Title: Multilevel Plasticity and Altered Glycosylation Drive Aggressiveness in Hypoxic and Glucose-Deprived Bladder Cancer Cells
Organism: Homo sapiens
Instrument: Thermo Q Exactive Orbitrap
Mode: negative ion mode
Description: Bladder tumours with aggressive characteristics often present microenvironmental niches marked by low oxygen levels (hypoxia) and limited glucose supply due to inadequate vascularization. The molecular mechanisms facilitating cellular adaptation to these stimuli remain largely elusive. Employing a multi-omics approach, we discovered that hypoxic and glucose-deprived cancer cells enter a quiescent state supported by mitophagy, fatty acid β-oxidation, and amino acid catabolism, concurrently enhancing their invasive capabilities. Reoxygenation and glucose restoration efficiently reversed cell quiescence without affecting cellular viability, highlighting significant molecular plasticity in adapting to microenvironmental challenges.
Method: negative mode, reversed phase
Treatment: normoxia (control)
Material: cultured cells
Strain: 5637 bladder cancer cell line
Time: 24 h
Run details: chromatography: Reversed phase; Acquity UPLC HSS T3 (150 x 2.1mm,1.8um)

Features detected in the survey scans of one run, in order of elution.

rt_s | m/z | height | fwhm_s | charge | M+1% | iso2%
512 | 861.554 | 5.4e4 | 121 | - | - | -
512 | 211.868 | 3.9e4 | 13 | - | - | -
513 | 271.229 | 4.3e5 | 7 | 1 | 16 | -
513 | 297.244 | 2.8e5 | 23 | 1 | 22 | -
513 | 552.369 | 1.6e5 | 9 | - | - | -
513 | 277.182 | 1.2e5 | 16 | - | - | -
513 | 717.530 | 1.1e5 | 132 | - | - | -
513 | 177.903 | 8.9e4 | 52 | - | - | -
513 | 744.554 | 8.4e4 | 106 | - | - | -
513 | 592.364 | 8.0e4 | 11 | - | - | -
513 | 504.312 | 7.5e4 | 12 | - | - | -
513 | 167.937 | 5.1e4 | 33 | - | - | -
513 | 764.555 | 4.8e4 | 104 | - | - | -
513 | 264.162 | 4.3e4 | 11 | - | - | -
513 | 187.134 | 4.1e4 | 112 | - | - | -
514 | 201.849 | 2.4e5 | 133 | - | - | -
514 | 173.926 | 1.6e5 | 36 | - | - | -
514 | 163.897 | 1.4e5 | 31 | - | - | -
514 | 171.888 | 7.1e4 | 183 | - | - | -
514 | 276.925 | 6.3e4 | 48 | - | - | -
514 | 321.245 | 5.9e4 | 11 | - | - | -
514 | 222.856 | 5.4e4 | 44 | - | - | -
514 | 183.055 | 5.2e4 | 143 | - | - | -
514 | 818.594 | 5.0e4 | 86 | - | - | -
514 | 263.877 | 4.1e4 | 15 | - | - | -
516 | 132.991 | 5.1e5 | 186 | - | - | -
516 | 197.963 | 3.3e5 | 74 | - | - | -
516 | 747.523 | 4.0e4 | 65 | - | - | -
516 | 168.030 | 3.9e4 | 30 | - | - | -
517 | 183.992 | 4.4e5 | 186 | 1 | 14 | -
517 | 550.353 | 1.2e5 | 12 | - | - | -
517 | 171.947 | 1.1e5 | 62 | - | - | -
517 | 762.568 | 8.8e4 | 131 | 1 | 46 | -
517 | 315.041 | 6.2e4 | 12 | - | - | -
517 | 131.988 | 5.5e4 | 69 | - | - | -
517 | 241.181 | 4.2e4 | 9 | - | - | -
518 | 243.197 | 1.6e5 | 8 | - | - | -
518 | 165.894 | 4.9e4 | 32 | - | - | -
520 | 182.995 | 6.5e4 | 137 | - | - | -
520 | 346.146 | 4.9e4 | 5 | - | - | -
520 | 492.311 | 4.6e4 | 7 | - | - | -
520 | 168.002 | 4.1e4 | 57 | - | - | -
521 | 198.908 | 1.9e5 | 140 | - | - | -
521 | 802.564 | 1.6e5 | 130 | 1 | 53 | -
521 | 203.846 | 9.1e4 | 139 | - | - | -
522 | 166.993 | 1.9e5 | 180 | - | - | -
522 | 257.177 | 6.0e4 | 38 | - | - | -
522 | 319.229 | 4.8e4 | 11 | - | - | -
522 | 829.581 | 4.4e4 | 80 | - | - | -
524 | 830.595 | 3.8e5 | 142 | 1 | 54 | -
524 | 790.599 | 7.8e4 | 123 | - | - | -
524 | 766.545 | 6.0e4 | 82 | - | - | -
524 | 750.542 | 6.0e4 | 32 | - | - | -
524 | 788.584 | 5.5e4 | 104 | - | - | -
524 | 210.984 | 4.8e4 | 144 | - | - | -
524 | 130.986 | 4.2e4 | 24 | - | - | -
525 | 329.129 | 6.0e5 | 7 | 1 | 16 | -
525 | 267.159 | 2.1e5 | 5 | - | - | -
525 | 346.119 | 2.1e5 | 5 | - | - | -
525 | 776.547 | 2.0e5 | 127 | - | - | -
525 | 778.563 | 1.7e5 | 135 | 1 | 53 | 21
525 | 313.152 | 1.6e5 | 5 | - | - | -
525 | 700.532 | 1.0e5 | 101 | - | - | -
525 | 397.117 | 9.9e4 | 5 | - | - | -
525 | 318.071 | 9.1e4 | 5 | - | - | -
525 | 319.100 | 9.1e4 | 5 | - | - | -
525 | 623.382 | 8.7e4 | 5 | - | - | -
525 | 343.229 | 7.2e4 | 9 | - | - | -
525 | 145.923 | 5.7e4 | 44 | - | - | -
525 | 790.561 | 4.5e4 | 46 | - | - | -
525 | 100.925 | 4.5e4 | 34 | - | - | -
525 | 854.596 | 4.3e4 | 70 | - | - | -
525 | 112.953 | 3.9e4 | 92 | - | - | -
526 | 144.923 | 5.3e5 | 50 | - | - | -
526 | 205.160 | 3.5e5 | 5 | - | - | -
526 | 450.301 | 2.4e5 | 7 | 1 | 27 | -
526 | 828.579 | 6.0e4 | 121 | - | - | -
526 | 580.364 | 5.9e4 | 9 | - | - | -
526 | 149.009 | 5.0e4 | 7 | - | - | -
528 | 257.213 | 1.3e5 | 8 | - | - | -
528 | 261.187 | 8.4e4 | 19 | - | - | -
528 | 478.295 | 4.2e4 | 9 | - | - | -
529 | 347.173 | 5.9e5 | 5 | - | - | -
529 | 777.551 | 1.0e5 | 113 | - | - | -
529 | 261.150 | 9.7e4 | 5 | - | - | -
529 | 317.213 | 8.3e4 | 5 | - | - | -
529 | 224.856 | 4.3e4 | 44 | - | - | -
529 | 313.240 | 4.0e4 | 5 | - | - | -
531 | 538.353 | 5.5e4 | 18 | - | - | -
531 | 171.019 | 3.9e4 | 81 | - | - | -
532 | 271.229 | 2.5e5 | 8 | - | - | -
532 | 130.996 | 4.5e4 | 28 | - | - | -
532 | 299.198 | 3.8e4 | 28 | - | - | -
533 | 664.422 | 8.3e4 | 7 | - | - | -
533 | 585.354 | 7.4e4 | 7 | - | - | -
533 | 126.979 | 4.3e4 | 42 | - | - | -
535 | 568.364 | 4.0e5 | 8 | 1 | 30 | -
535 | 295.229 | 2.4e5 | 16 | 1 | 19 | -
535 | 229.970 | 1.4e5 | 50 | - | - | -
535 | 103.972 | 8.7e4 | 97 | - | - | -
535 | 558.335 | 4.8e4 | 5 | - | - | -
535 | 291.161 | 4.6e4 | 57 | - | - | -
535 | 158.028 | 4.1e4 | 38 | - | - | -
535 | 211.098 | 4.1e4 | 55 | - | - | -
536 | 103.976 | 4.4e4 | 46 | - | - | -
537 | 299.260 | 5.7e5 | 8 | 1 | 17 | -
537 | 433.142 | 2.0e5 | 7 | - | - | -
537 | 132.995 | 9.0e4 | 79 | - | - | -
537 | 182.997 | 8.3e4 | 140 | - | - | -
539 | 129.991 | 4.9e5 | 103 | 1 | 9 | -
539 | 181.989 | 2.5e5 | 54 | - | - | -
539 | 182.930 | 1.1e5 | 53 | - | - | -
539 | 213.996 | 9.6e4 | 43 | - | - | -
539 | 323.260 | 8.9e4 | 8 | - | - | -
539 | 184.927 | 5.0e4 | 54 | - | - | -
539 | 89.399 | 4.2e4 | 9 | - | - | -
539 | 346.955 | 4.1e4 | 23 | - | - | -
539 | 378.919 | 4.0e4 | 39 | - | - | -
540 | 269.213 | 3.9e5 | 7 | - | - | -
540 | 347.260 | 1.0e5 | 5 | - | - | -
540 | 157.011 | 7.1e4 | 121 | - | - | -
540 | 112.981 | 6.1e4 | 39 | - | - | -
541 | 249.150 | 3.1e5 | 7 | - | - | -
544 | 263.166 | 6.3e5 | 7 | 1 | 17 | -
544 | 548.299 | 1.6e5 | 7 | - | - | -
544 | 258.151 | 1.4e5 | 7 | - | - | -
544 | 565.289 | 1.3e5 | 7 | - | - | -
544 | 543.307 | 8.8e4 | 7 | - | - | -
544 | 610.270 | 6.5e4 | 5 | - | - | -
544 | 580.237 | 5.1e4 | 7 | - | - | -
545 | 250.056 | 2.8e5 | 61 | 1 | 9 | -
545 | 264.161 | 1.1e5 | 24 | - | - | -
545 | 249.187 | 5.7e4 | 11 | - | - | -
545 | 89.399 | 3.9e4 | 5 | - | - | -
545 | 497.338 | 3.9e4 | 9 | - | - | -
547 | 112.998 | 7.5e4 | 67 | - | - | -
547 | 872.566 | 5.5e4 | 109 | - | - | -
548 | 136.062 | 2.2e5 | 109 | - | - | -
548 | 263.202 | 8.3e4 | 7 | - | - | -
548 | 130.957 | 4.9e4 | 105 | - | - | -
549 | 118.917 | 6.5e5 | 55 | - | - | -
549 | 109.051 | 4.6e5 | 121 | - | - | -
549 | 182.985 | 2.4e5 | 12 | - | - | -
549 | 134.046 | 9.7e4 | 280 | - | - | -
549 | 333.221 | 9.2e4 | 12 | - | - | -
549 | 144.110 | 8.4e4 | 237 | - | - | -
549 | 190.843 | 7.7e4 | 38 | - | - | -
549 | 117.055 | 7.6e4 | 284 | - | - | -
549 | 101.980 | 6.5e4 | 81 | - | - | -
549 | 283.229 | 5.4e4 | 63 | - | - | -
551 | 282.063 | 7.2e4 | 46 | - | - | -
551 | 299.203 | 6.9e4 | 5 | - | - | -
551 | 103.039 | 6.2e4 | 189 | - | - | -
551 | 90.027 | 4.3e4 | 103 | - | - | -
552 | 558.335 | 2.3e5 | 8 | 1 | 31 | 36
552 | 213.186 | 2.0e5 | 9 | - | - | -
552 | 636.352 | 7.1e4 | 7 | - | - | -
554 | 585.354 | 4.3e5 | 8 | 1 | 27 | -
554 | 174.002 | 2.0e5 | 65 | - | - | -
554 | 345.245 | 1.2e5 | 7 | - | - | -
554 | 807.589 | 5.8e4 | 114 | - | - | -
555 | 722.499 | 1.7e5 | 64 | - | - | -
555 | 356.977 | 7.5e4 | 165 | - | - | -
555 | 192.840 | 6.7e4 | 50 | - | - | -
555 | 89.399 | 4.3e4 | 43 | - | - | -
555 | 130.997 | 3.9e4 | 14 | - | - | -
556 | 104.953 | 6.1e4 | 145 | - | - | -
556 | 182.963 | 3.9e4 | 27 | - | - | -
558 | 245.895 | 1.7e5 | 42 | - | - | -
558 | 377.274 | 8.3e4 | 123 | - | - | -
558 | 198.850 | 4.0e4 | 76 | - | - | -
558 | 342.961 | 4.0e4 | 105 | - | - | -
559 | 243.900 | 4.5e5 | 42 | - | - | -
559 | 257.213 | 1.3e5 | 8 | - | - | -
559 | 271.192 | 1.2e5 | 9 | - | - | -
559 | 506.326 | 1.0e5 | 14 | 1 | 34 | -
559 | 189.861 | 6.8e4 | 30 | - | - | -
559 | 218.877 | 6.6e4 | 67 | - | - | -
559 | 243.197 | 4.3e4 | 8 | - | - | -
559 | 191.859 | 4.3e4 | 31 | - | - | -
560 | 119.946 | 4.3e5 | 141 | - | - | -
560 | 182.068 | 2.7e5 | 119 | - | - | -
560 | 182.980 | 1.1e5 | 86 | - | - | -
560 | 360.971 | 6.7e4 | 173 | - | - | -
560 | 211.134 | 6.4e4 | 26 | - | - | -
560 | 116.933 | 3.9e4 | 19 | - | - | -
562 | 171.831 | 6.3e5 | 73 | - | - | -
562 | 269.213 | 3.7e5 | 7 | 1 | 17 | -
562 | 259.817 | 2.4e5 | 20 | - | - | -
562 | 121.943 | 1.5e5 | 139 | - | - | -
562 | 173.829 | 1.5e5 | 72 | - | - | -
562 | 216.881 | 1.2e5 | 50 | - | - | -
562 | 358.974 | 1.0e5 | 438 | - | - | -
562 | 253.827 | 5.3e4 | 20 | - | - | -
562 | 256.823 | 5.3e4 | 23 | - | - | -
562 | 92.927 | 5.0e4 | 78 | - | - | -
562 | 176.874 | 4.7e4 | 41 | - | - | -
562 | 130.999 | 4.6e4 | 24 | - | - | -
563 | 225.186 | 1.9e5 | 7 | - | - | -
563 | 258.820 | 5.2e4 | 18 | - | - | -
563 | 390.938 | 4.0e4 | 69 | - | - | -
564 | 112.991 | 7.5e4 | 10 | - | - | -
564 | 224.827 | 6.3e4 | 28 | - | - | -
564 | 219.846 | 6.3e4 | 20 | - | - | -
564 | 213.879 | 6.2e4 | 22 | - | - | -
564 | 394.932 | 5.8e4 | 50 | - | - | -
566 | 182.973 | 1.1e5 | 30 | - | - | -
566 | 112.978 | 9.6e4 | 15 | - | - | -
566 | 146.955 | 7.6e4 | 35 | - | - | -
566 | 392.935 | 7.0e4 | 81 | - | - | -
566 | 346.929 | 4.6e4 | 53 | - | - | -
566 | 221.843 | 4.2e4 | 16 | - | - | -
567 | 153.868 | 5.7e5 | 46 | - | - | -
567 | 222.830 | 7.3e4 | 24 | - | - | -
567 | 120.056 | 4.3e4 | 86 | - | - | -
568 | 201.906 | 1.5e5 | 81 | - | - | -
568 | 594.380 | 1.1e5 | 11 | 1 | 43 | -
568 | 532.304 | 9.0e4 | 7 | - | - | -
568 | 549.294 | 8.6e4 | 5 | - | - | -
568 | 723.502 | 8.0e4 | 49 | - | - | -
568 | 527.312 | 7.1e4 | 7 | - | - | -
568 | 196.811 | 5.1e4 | 23 | - | - | -
568 | 564.242 | 4.7e4 | 5 | - | - | -
570 | 319.229 | 1.4e5 | 7 | - | - | -
570 | 193.815 | 1.1e5 | 30 | - | - | -
570 | 198.808 | 5.4e4 | 28 | - | - | -
571 | 183.001 | 1.1e5 | 23 | - | - | -
574 | 529.282 | 5.8e5 | 5 | 1 | 36 | -
574 | 297.244 | 4.6e5 | 38 | 1 | 21 | -
574 | 155.865 | 3.7e5 | 45 | - | - | -
574 | 275.166 | 1.3e5 | 15 | - | - | -
574 | 154.868 | 5.9e4 | 49 | - | - | -
574 | 156.865 | 5.9e4 | 47 | - | - | -
574 | 398.329 | 5.3e4 | 5 | - | - | -
574 | 201.113 | 3.8e4 | 103 | - | - | -
575 | 112.991 | 9.9e4 | 30 | - | - | -
575 | 406.950 | 9.1e4 | 55 | - | - | -
575 | 157.862 | 6.1e4 | 46 | - | - | -
575 | 116.934 | 4.6e4 | 31 | - | - | -
575 | 106.040 | 4.6e4 | 131 | - | - | -
577 | 146.975 | 7.0e4 | 26 | - | - | -
577 | 447.066 | 5.8e4 | 5 | - | - | -
577 | 404.953 | 4.9e4 | 45 | - | - | -
577 | 824.547 | 3.8e4 | 73 | - | - | -
578 | 740.492 | 4.0e4 | 22 | - | - | -
579 | 92.024 | 4.8e4 | 111 | - | - | -
579 | 185.082 | 4.4e4 | 143 | - | - | -
579 | 133.013 | 3.9e4 | 54 | - | - | -
581 | 373.261 | 6.5e4 | 5 | - | - | -
582 | 374.986 | 6.2e4 | 72 | - | - | -
582 | 370.992 | 5.7e4 | 148 | - | - | -
582 | 369.206 | 5.6e4 | 5 | - | - | -
582 | 321.244 | 4.7e4 | 11 | - | - | -
583 | 372.989 | 1.0e5 | 116 | - | - | -
583 | 739.491 | 6.6e4 | 73 | - | - | -
583 | 285.208 | 4.4e4 | 31 | - | - | -
583 | 146.971 | 4.4e4 | 44 | - | - | -
585 | 183.003 | 1.2e5 | 42 | - | - | -
585 | 125.899 | 4.3e4 | 30 | - | - | -
585 | 103.003 | 4.2e4 | 53 | - | - | -
586 | 748.516 | 2.1e5 | 61 | - | - | -
586 | 239.202 | 1.3e5 | 8 | - | - | -
586 | 182.981 | 9.5e4 | 100 | - | - | -
586 | 182.976 | 9.5e4 | 32 | - | - | -
586 | 408.948 | 8.4e4 | 46 | - | - | -
586 | 128.035 | 5.9e4 | 192 | - | - | -
586 | 255.197 | 4.9e4 | 11 | - | - | -
587 | 719.537 | 2.0e5 | 31 | 1 | 42 | -
589 | 251.202 | 4.0e5 | 5 | - | - | -
589 | 277.218 | 3.3e5 | 11 | 1 | 17 | -
590 | 277.182 | 2.4e5 | 15 | 1 | 19 | -
590 | 552.369 | 1.5e5 | 14 | 1 | 29 | -
591 | 554.385 | 1.0e5 | 15 | 1 | 30 | -
591 | 569.359 | 5.2e4 | 15 | - | - | -
593 | 576.334 | 1.5e5 | 9 | 1 | 32 | -
593 | 549.315 | 6.9e4 | 8 | - | - | -
593 | 571.375 | 4.0e4 | 13 | - | - | -
594 | 749.519 | 8.9e4 | 59 | 1 | 36 | -
595 | 165.040 | 3.7e5 | 7 | - | - | -
595 | 223.028 | 2.5e5 | 5 | - | - | -
595 | 140.985 | 2.2e5 | 28 | - | - | -
595 | 230.140 | 1.3e5 | 111 | - | - | -
595 | 240.059 | 1.2e5 | 8 | - | - | -
595 | 241.057 | 8.2e4 | 7 | - | - | -
595 | 339.216 | 6.9e4 | 7 | - | - | -
597 | 160.935 | 2.3e5 | 77 | - | - | -
597 | 334.225 | 1.5e5 | 7 | - | - | -
597 | 307.205 | 1.2e5 | 7 | - | - | -
597 | 356.207 | 8.1e4 | 7 | - | - | -
597 | 455.225 | 7.5e4 | 8 | - | - | -
597 | 371.154 | 4.4e4 | 7 | - | - | -
597 | 738.487 | 4.1e4 | 59 | - | - | -
598 | 295.190 | 2.5e5 | 5 | - | - | -
598 | 312.180 | 2.1e5 | 5 | - | - | -
598 | 323.190 | 1.9e5 | 5 | - | - | -
598 | 411.199 | 5.5e4 | 4 | - | - | -
602 | 285.244 | 8.0e4 | 9 | - | - | -
604 | 187.013 | 5.8e5 | 128 | - | - | -
605 | 128.996 | 2.2e5 | 128 | - | - | -
605 | 602.350 | 6.4e4 | 8 | - | - | -
605 | 125.899 | 5.7e4 | 28 | - | - | -
605 | 118.899 | 5.3e4 | 79 | - | - | -
605 | 265.218 | 4.0e4 | 8 | - | - | -
606 | 283.244 | 5.4e5 | 4 | - | - | -
606 | 363.211 | 4.7e5 | 4 | - | - | -
606 | 395.221 | 2.5e5 | 4 | - | - | -
606 | 412.212 | 2.2e5 | 4 | - | - | -
606 | 511.230 | 1.6e5 | 4 | - | - | -
606 | 489.356 | 8.8e4 | 4 | - | - | -
606 | 159.939 | 6.1e4 | 82 | - | - | -
608 | 112.981 | 5.2e4 | 32 | - | - | -
610 | 321.206 | 8.2e4 | 9 | - | - | -
610 | 307.229 | 5.6e4 | 5 | - | - | -
612 | 172.002 | 6.5e4 | 104 | - | - | -
612 | 338.196 | 5.6e4 | 11 | - | - | -
612 | 360.240 | 5.2e4 | 12 | - | - | -
612 | 134.936 | 4.8e4 | 39 | - | - | -
612 | 146.959 | 4.4e4 | 39 | - | - | -
613 | 297.244 | 4.9e5 | 12 | 1 | 21 | -
613 | 718.420 | 2.1e5 | 4 | - | - | -
613 | 182.973 | 7.5e4 | 11 | - | - | -
613 | 285.009 | 5.8e4 | 104 | - | - | -
613 | 293.141 | 4.1e4 | 74 | - | - | -
614 | 365.247 | 3.3e5 | 5 | - | - | -
614 | 367.244 | 1.1e5 | 5 | - | - | -
614 | 294.983 | 6.6e4 | 134 | - | - | -
614 | 775.535 | 4.3e4 | 23 | - | - | -
614 | 320.060 | 3.9e4 | 36 | - | - | -
616 | 136.898 | 9.6e4 | 32 | - | - | -
616 | 218.104 | 5.7e4 | 73 | - | - | -
616 | 284.268 | 5.0e4 | 139 | - | - | -
616 | 524.962 | 4.0e4 | 13 | - | - | -
617 | 671.270 | 1.9e5 | 4 | - | - | -
617 | 125.899 | 5.8e4 | 12 | - | - | -
618 | 745.553 | 9.3e4 | 26 | 1 | 40 | -
618 | 774.532 | 7.6e4 | 43 | - | - | -
618 | 747.522 | 5.8e4 | 27 | - | - | -
621 | 183.004 | 7.4e4 | 36 | - | - | -
621 | 182.976 | 5.6e4 | 43 | - | - | -
622 | 299.224 | 1.7e5 | 5 | - | - | -
624 | 182.997 | 7.1e4 | 36 | - | - | -
625 | 257.998 | 3.5e5 | 86 | 1 | 8 | -
625 | 762.542 | 5.2e4 | 28 | 1 | 49 | -
625 | 362.195 | 5.0e4 | 36 | - | - | -
625 | 138.895 | 4.6e4 | 32 | - | - | -
626 | 172.039 | 6.3e5 | 35 | - | - | -
626 | 174.036 | 2.1e5 | 33 | - | - | -
626 | 299.198 | 1.0e5 | 52 | - | - | -
626 | 325.240 | 6.1e4 | 4 | - | - | -
628 | 291.234 | 1.2e5 | 4 | - | - | -
628 | 499.949 | 5.2e4 | 32 | - | - | -
629 | 241.218 | 6.4e5 | 7 | 1 | 15 | -
629 | 134.903 | 1.6e5 | 44 | - | - | -
629 | 533.910 | 4.1e4 | 25 | - | - | -
630 | 433.334 | 2.3e5 | 5 | - | - | -
630 | 313.276 | 1.6e5 | 5 | - | - | -
630 | 255.010 | 4.5e4 | 50 | - | - | -
630 | 268.006 | 4.4e4 | 29 | - | - | -
632 | 285.244 | 1.3e5 | 11 | - | - | -
632 | 366.986 | 1.0e5 | 140 | - | - | -
632 | 273.021 | 9.2e4 | 31 | - | - | -
632 | 348.975 | 5.3e4 | 86 | - | - | -
632 | 112.973 | 3.9e4 | 11 | - | - | -
633 | 125.899 | 6.4e4 | 15 | - | - | -
633 | 443.278 | 6.0e4 | 82 | - | - | -
633 | 520.314 | 5.3e4 | 7 | - | - | -
633 | 501.946 | 4.5e4 | 33 | - | - | -
633 | 535.907 | 4.4e4 | 24 | - | - | -
634 | 150.067 | 1.5e5 | 159 | - | - | -
634 | 347.013 | 6.9e4 | 9 | - | - | -
636 | 299.260 | 1.3e5 | 9 | - | - | -
636 | 144.902 | 5.1e4 | 67 | - | - | -
636 | 419.245 | 4.9e4 | 5 | - | - | -
636 | 133.015 | 4.5e4 | 13 | - | - | -
637 | 329.250 | 6.0e5 | 5 | - | - | -
637 | 401.292 | 2.4e5 | 5 | - | - | -
638 | 125.899 | 7.9e4 | 5 | - | - | -
638 | 403.265 | 4.8e4 | 7 | - | - | -
640 | 267.234 | 4.3e5 | 7 | 1 | 19 | -
640 | 551.331 | 3.8e5 | 5 | 1 | 32 | -
640 | 744.566 | 1.1e5 | 11 | 1 | 44 | -
641 | 305.249 | 5.7e5 | 7 | 1 | 22 | -
641 | 734.537 | 2.7e5 | 12 | 1 | 52 | 44
641 | 136.996 | 1.1e5 | 297 | - | - | -
641 | 125.899 | 1.0e5 | 7 | - | - | -
641 | 313.239 | 6.7e4 | 7 | - | - | -
641 | 188.935 | 3.9e4 | 16 | - | - | -
642 | 186.906 | 4.6e4 | 23 | - | - | -
644 | 242.177 | 2.4e5 | 5 | - | - | -
645 | 544.435 | 1.6e5 | 5 | - | - | -
645 | 178.815 | 5.8e4 | 65 | - | - | -
646 | 113.018 | 5.8e4 | 33 | - | - | -
648 | 577.346 | 2.4e5 | 7 | - | - | -
648 | 112.992 | 1.3e5 | 21 | - | - | -
648 | 79.956 | 5.6e4 | 11 | - | - | -
648 | 161.884 | 4.6e4 | 133 | - | - | -
648 | 245.979 | 4.2e4 | 21 | - | - | -
649 | 116.923 | 4.7e4 | 24 | - | - | -
649 | 176.817 | 4.0e4 | 32 | - | - | -
650 | 301.095 | 5.3e4 | 5 | - | - | -
